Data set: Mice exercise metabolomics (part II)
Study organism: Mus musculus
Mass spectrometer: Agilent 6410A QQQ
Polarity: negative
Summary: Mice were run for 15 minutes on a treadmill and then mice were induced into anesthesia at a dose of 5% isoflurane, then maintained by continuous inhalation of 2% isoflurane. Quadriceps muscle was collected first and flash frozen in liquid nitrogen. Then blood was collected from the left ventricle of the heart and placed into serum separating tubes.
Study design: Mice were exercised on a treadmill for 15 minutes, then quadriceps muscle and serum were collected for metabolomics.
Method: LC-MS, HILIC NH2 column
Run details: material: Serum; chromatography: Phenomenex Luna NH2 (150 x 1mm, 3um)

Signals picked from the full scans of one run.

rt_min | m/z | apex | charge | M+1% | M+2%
2.46 | 210.984 | 1.8e3 | - | - | -
2.46 | 311.175 | 1.6e3 | - | - | -
2.46 | 234.932 | 1.3e3 | - | - | -
2.46 | 330.901 | 1.2e3 | - | - | -
2.47 | 216.919 | 1.6e3 | - | - | -
2.49 | 334.872 | 2.4e3 | - | - | -
2.49 | 197.967 | 2.1e3 | - | - | -
2.49 | 176.936 | 1.4e3 | - | - | -
2.51 | 177.048 | 2.1e3 | - | - | -
2.51 | 405.041 | 2.0e3 | - | - | -
2.51 | 117.062 | 1.2e3 | - | - | -
2.52 | 180.998 | 1.5e3 | - | - | -
2.52 | 131.000 | 1.4e3 | - | - | -
2.54 | 253.223 | 1.7e3 | - | - | -
2.54 | 269.949 | 1.5e3 | - | - | -
2.54 | 272.897 | 1.3e3 | - | - | -
2.54 | 237.070 | 1.3e3 | - | - | -
2.56 | 199.178 | 2.3e3 | - | - | -
2.56 | 239.058 | 1.6e3 | - | - | -
2.59 | 275.116 | 1.7e3 | - | - | -
2.59 | 176.989 | 1.4e3 | - | - | -
2.61 | 168.978 | 1.7e3 | - | - | -
2.61 | 247.071 | 1.5e3 | - | - | -
2.61 | 185.091 | 1.4e3 | - | - | -
2.61 | 201.120 | 1.4e3 | - | - | -
2.61 | 333.163 | 1.3e3 | - | - | -
2.64 | 230.998 | 1.4e3 | - | - | -
2.66 | 180.999 | 1.4e3 | - | - | -
2.67 | 98.960 | 1.8e3 | - | - | -
2.67 | 271.098 | 1.7e3 | - | - | -
2.69 | 134.981 | 2.2e3 | - | - | -
2.69 | 197.005 | 2.2e3 | - | - | -
2.71 | 177.052 | 2.4e3 | - | - | -
2.71 | 176.991 | 2.4e3 | - | - | -
2.71 | 176.939 | 1.6e3 | - | - | -
2.71 | 135.051 | 1.4e3 | - | - | -
2.72 | 293.182 | 1.5e3 | - | - | -
2.72 | 259.121 | 1.4e3 | - | - | -
2.72 | 435.279 | 1.3e3 | - | - | -
2.74 | 224.927 | 2.1e3 | - | - | -
2.74 | 168.974 | 1.9e3 | - | - | -
2.74 | 254.968 | 1.7e3 | - | - | -
2.74 | 254.915 | 1.5e3 | - | - | -
2.74 | 191.027 | 1.3e3 | - | - | -
2.74 | 313.088 | 1.3e3 | - | - | -
2.74 | 122.976 | 1.3e3 | - | - | -
2.74 | 171.109 | 1.2e3 | - | - | -
2.76 | 239.062 | 2.2e3 | - | - | -
2.76 | 389.197 | 1.2e3 | - | - | -
2.77 | 449.288 | 1.7e3 | - | - | -
2.77 | 179.045 | 1.7e3 | - | - | -
2.77 | 209.074 | 1.6e3 | - | - | -
2.79 | 61.995 | 2.1e3 | - | - | -
2.79 | 447.270 | 1.6e3 | - | - | -
2.81 | 211.069 | 1.2e3 | - | - | -
2.82 | 270.929 | 2.2e3 | - | - | -
2.82 | 211.074 | 1.5e3 | - | - | -
2.86 | 172.837 | 2.3e3 | - | - | -
2.86 | 366.933 | 2.0e3 | - | - | -
2.86 | 168.843 | 1.9e3 | - | - | -
2.86 | 287.949 | 1.4e3 | - | - | -
2.86 | 505.272 | 1.2e3 | - | - | -
2.87 | 326.039 | 1.6e3 | - | - | -
2.87 | 174.064 | 1.6e3 | - | - | -
2.87 | 312.914 | 1.4e3 | - | - | -
2.87 | 250.989 | 1.3e3 | - | - | -
2.89 | 233.931 | 2.0e3 | - | - | -
2.91 | 177.047 | 2.1e3 | - | - | -
2.92 | 234.930 | 1.8e3 | - | - | -
2.96 | 133.008 | 1.7e3 | - | - | -
2.96 | 461.281 | 1.2e3 | - | - | -
2.97 | 126.912 | 2.1e3 | - | - | -
2.97 | 176.989 | 1.5e3 | - | - | -
2.97 | 271.105 | 1.4e3 | - | - | -
3.01 | 447.259 | 1.3e3 | - | - | -
3.01 | 463.267 | 1.3e3 | - | - | -
3.01 | 373.189 | 1.2e3 | - | - | -
3.01 | 167.030 | 1.2e3 | - | - | -
3.02 | 432.268 | 1.2e3 | - | - | -
3.04 | 191.031 | 1.4e3 | - | - | -
3.04 | 581.371 | 1.3e3 | 1 | 40 | -
3.06 | 179.042 | 1.3e3 | - | - | -
3.06 | 334.157 | 1.2e3 | - | - | -
3.06 | 315.156 | 1.2e3 | - | - | -
3.07 | 475.292 | 1.3e3 | - | - | -
3.09 | 115.082 | 2.1e3 | - | - | -
3.11 | 168.972 | 1.2e3 | - | - | -
3.12 | 187.107 | 1.8e3 | - | - | -
3.14 | 247.066 | 2.2e3 | - | - | -
3.14 | 209.075 | 2.0e3 | - | - | -
3.14 | 449.280 | 1.4e3 | - | - | -
3.14 | 261.139 | 1.2e3 | - | - | -
3.14 | 241.121 | 1.2e3 | - | - | -
3.19 | 168.975 | 1.6e3 | - | - | -
3.19 | 191.028 | 1.5e3 | - | - | -
3.19 | 431.235 | 1.2e3 | - | - | -
3.21 | 223.037 | 2.2e3 | - | - | -
3.21 | 435.249 | 1.2e3 | - | - | -
3.22 | 211.071 | 1.2e3 | - | - | -
3.24 | 155.077 | 2.0e3 | - | - | -
3.24 | 198.965 | 1.4e3 | - | - | -
3.26 | 167.034 | 1.5e3 | - | - | -
3.26 | 337.210 | 1.4e3 | - | - | -
3.26 | 307.202 | 1.3e3 | - | - | -
3.26 | 313.086 | 1.2e3 | - | - | -
3.26 | 329.163 | 1.2e3 | - | - | -
3.27 | 389.197 | 1.6e3 | - | - | -
3.27 | 233.933 | 1.4e3 | - | - | -
3.29 | 251.137 | 1.2e3 | - | - | -
3.29 | 607.380 | 1.2e3 | - | - | -
3.31 | 449.283 | 1.6e3 | - | - | -
3.31 | 269.254 | 1.6e3 | - | - | -
3.31 | 581.359 | 1.2e3 | - | - | -
3.34 | 489.289 | 1.4e3 | - | - | -
3.34 | 241.116 | 1.2e3 | - | - | -
3.34 | 359.182 | 1.2e3 | - | - | -
3.36 | 433.286 | 1.7e3 | - | - | -
3.36 | 375.196 | 1.3e3 | - | - | -
3.36 | 351.221 | 1.2e3 | - | - | -
3.37 | 272.900 | 1.5e3 | - | - | -
3.37 | 138.946 | 1.2e3 | - | - | -
3.39 | 209.076 | 2.0e3 | - | - | -
3.41 | 274.889 | 1.4e3 | - | - | -
3.41 | 475.291 | 1.3e3 | - | - | -
3.41 | 217.110 | 1.2e3 | - | - | -
3.42 | 197.004 | 2.1e3 | - | - | -
3.42 | 333.166 | 1.8e3 | - | - | -
3.42 | 317.165 | 1.3e3 | - | - | -
3.44 | 185.094 | 1.8e3 | - | - | -
3.44 | 391.208 | 1.5e3 | - | - | -
3.46 | 133.006 | 1.8e3 | - | - | -
3.47 | 230.998 | 1.3e3 | - | - | -
3.47 | 121.137 | 1.3e3 | - | - | -
3.49 | 397.871 | 1.5e3 | - | - | -
3.49 | 407.215 | 1.2e3 | - | - | -
3.51 | 138.983 | 1.6e3 | - | - | -
3.51 | 373.197 | 1.4e3 | - | - | -
3.51 | 489.284 | 1.4e3 | - | - | -
3.51 | 467.245 | 1.3e3 | - | - | -
3.52 | 237.085 | 1.7e3 | - | - | -
3.52 | 210.981 | 1.5e3 | - | - | -
3.54 | 210.939 | 1.9e3 | - | - | -
3.54 | 198.966 | 1.7e3 | - | - | -
3.54 | 416.274 | 1.5e3 | - | - | -
3.54 | 179.045 | 1.4e3 | - | - | -
3.54 | 176.991 | 1.4e3 | - | - | -
3.56 | 209.079 | 2.2e3 | - | - | -
3.56 | 275.120 | 2.1e3 | - | - | -
3.56 | 473.288 | 1.9e3 | - | - | -
3.56 | 234.931 | 1.7e3 | - | - | -
3.56 | 387.208 | 1.3e3 | - | - | -
3.57 | 191.028 | 1.3e3 | - | - | -
3.59 | 133.009 | 2.0e3 | - | - | -
3.59 | 241.119 | 1.4e3 | - | - | -
3.61 | 403.210 | 1.2e3 | - | - | -
3.62 | 463.263 | 1.4e3 | - | - | -
3.64 | 407.206 | 1.5e3 | - | - | -
3.64 | 251.131 | 1.4e3 | - | - | -
3.66 | 447.263 | 1.7e3 | 1 | 48 | -
3.66 | 523.283 | 1.3e3 | - | - | -
3.67 | 239.066 | 1.9e3 | - | - | -
3.67 | 325.188 | 1.7e3 | - | - | -
3.67 | 233.933 | 1.4e3 | - | - | -
3.69 | 391.212 | 1.4e3 | - | - | -
3.69 | 357.002 | 1.3e3 | - | - | -
3.69 | 234.933 | 1.2e3 | - | - | -
3.71 | 269.256 | 1.9e3 | - | - | -
3.71 | 241.117 | 1.8e3 | - | - | -
3.71 | 351.220 | 1.7e3 | - | - | -
3.71 | 432.267 | 1.4e3 | - | - | -
3.71 | 345.167 | 1.4e3 | - | - | -
3.71 | 191.031 | 1.3e3 | - | - | -
3.72 | 271.099 | 2.2e3 | - | - | -
3.72 | 461.276 | 1.4e3 | - | - | -
3.72 | 131.000 | 1.2e3 | - | - | -
3.74 | 337.907 | 2.0e3 | - | - | -
3.74 | 479.293 | 1.3e3 | - | - | -
3.74 | 312.994 | 1.2e3 | - | - | -
3.76 | 407.211 | 1.4e3 | - | - | -
3.77 | 359.184 | 1.3e3 | - | - | -
3.77 | 417.233 | 1.3e3 | - | - | -
3.79 | 247.065 | 2.4e3 | - | - | -
3.79 | 289.133 | 1.2e3 | - | - | -
3.81 | 401.215 | 1.4e3 | - | - | -
3.82 | 272.895 | 1.7e3 | - | - | -
3.82 | 187.103 | 1.4e3 | - | - | -
3.82 | 339.196 | 1.4e3 | - | - | -
3.82 | 279.165 | 1.3e3 | - | - | -
3.82 | 357.196 | 1.3e3 | - | - | -
3.82 | 419.223 | 1.2e3 | - | - | -
3.84 | 192.078 | 1.9e3 | - | - | -
3.84 | 449.265 | 1.3e3 | - | - | -
3.84 | 127.047 | 1.2e3 | - | - | -
3.84 | 456.839 | 1.2e3 | - | - | -
3.86 | 237.088 | 1.7e3 | - | - | -
3.89 | 333.167 | 2.0e3 | - | - | -
3.89 | 272.899 | 1.7e3 | - | - | -
3.89 | 171.109 | 1.5e3 | - | - | -
3.89 | 373.196 | 1.4e3 | - | - | -
3.89 | 317.163 | 1.3e3 | - | - | -
